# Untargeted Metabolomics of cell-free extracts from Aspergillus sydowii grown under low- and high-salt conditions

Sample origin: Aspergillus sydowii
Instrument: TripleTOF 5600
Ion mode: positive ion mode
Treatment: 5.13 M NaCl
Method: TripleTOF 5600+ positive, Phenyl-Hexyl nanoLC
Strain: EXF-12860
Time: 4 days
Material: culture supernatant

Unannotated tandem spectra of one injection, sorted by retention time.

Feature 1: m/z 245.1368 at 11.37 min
86.097;27  128.955;23  139.111;27  141.079;21  157.096;29  157.126;23  158.003;30  158.980;34  181.097;279  199.016;22  199.055;25  204.014;41  227.091;21  245.139;999

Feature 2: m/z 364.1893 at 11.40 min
120.055;301  123.117;66  168.070;46  206.077;288  224.089;80  224.099;52  249.125;31  274.046;33  318.044;114  320.071;124  323.045;172  323.105;54  346.114;65  364.190;999

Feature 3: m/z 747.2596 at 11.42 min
256.031;35  256.987;85  261.125;52  269.994;172  302.042;94  316.029;34  316.053;213  330.024;55  348.036;105  400.128;68  443.165;41  486.145;35  487.144;999  574.158;211

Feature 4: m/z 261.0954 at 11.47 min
68.051;42  86.061;154  120.081;518  160.112;24  170.096;71  187.123;331  215.119;999  233.130;500  243.115;205

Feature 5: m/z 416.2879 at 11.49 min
89.060;83  133.084;216  177.112;160  221.133;24  283.180;39  327.203;59  371.228;999  416.288;565

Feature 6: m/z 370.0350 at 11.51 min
282.042;124  282.103;124  283.020;646  283.098;187  324.022;999  324.090;266  329.038;285  329.060;134  329.093;302  329.113;201  335.056;305  352.069;139  352.155;382  370.038;387

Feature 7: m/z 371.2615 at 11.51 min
73.048;84  89.060;212  133.086;359  177.113;197  221.140;38  265.167;20  267.001;643  268.981;45  281.053;50  283.179;36  285.013;50  327.202;48  339.041;20  355.074;999

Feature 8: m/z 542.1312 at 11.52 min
269.990;51  283.016;184  314.032;106  384.098;61  412.064;64  417.090;75  451.071;161  481.117;195  494.117;52  494.137;151  496.158;110  499.102;82  524.146;84  542.130;999

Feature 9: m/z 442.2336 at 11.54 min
103.039;59  155.067;75  173.082;62  191.089;47  198.077;55  229.099;47  261.129;130  273.131;60  275.117;96  305.162;84  319.135;50  379.196;66  407.194;158  425.202;999

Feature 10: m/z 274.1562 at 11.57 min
153.009;30  157.082;31  181.100;127  203.004;35  210.115;110  228.191;92  231.000;37  232.988;46  238.182;28  239.094;47  255.125;49  256.051;29  256.079;73  256.117;999

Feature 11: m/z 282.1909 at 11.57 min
89.060;47  133.085;59  137.067;27  165.066;73  177.111;101  237.106;129  237.168;52  265.099;999  265.164;93  282.192;590

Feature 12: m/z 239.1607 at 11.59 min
134.098;24  151.036;29  179.078;23  185.900;64  193.044;86  193.162;42  197.075;70  197.934;62  209.064;27  221.048;43  221.088;205  221.130;75  221.145;31  239.157;999
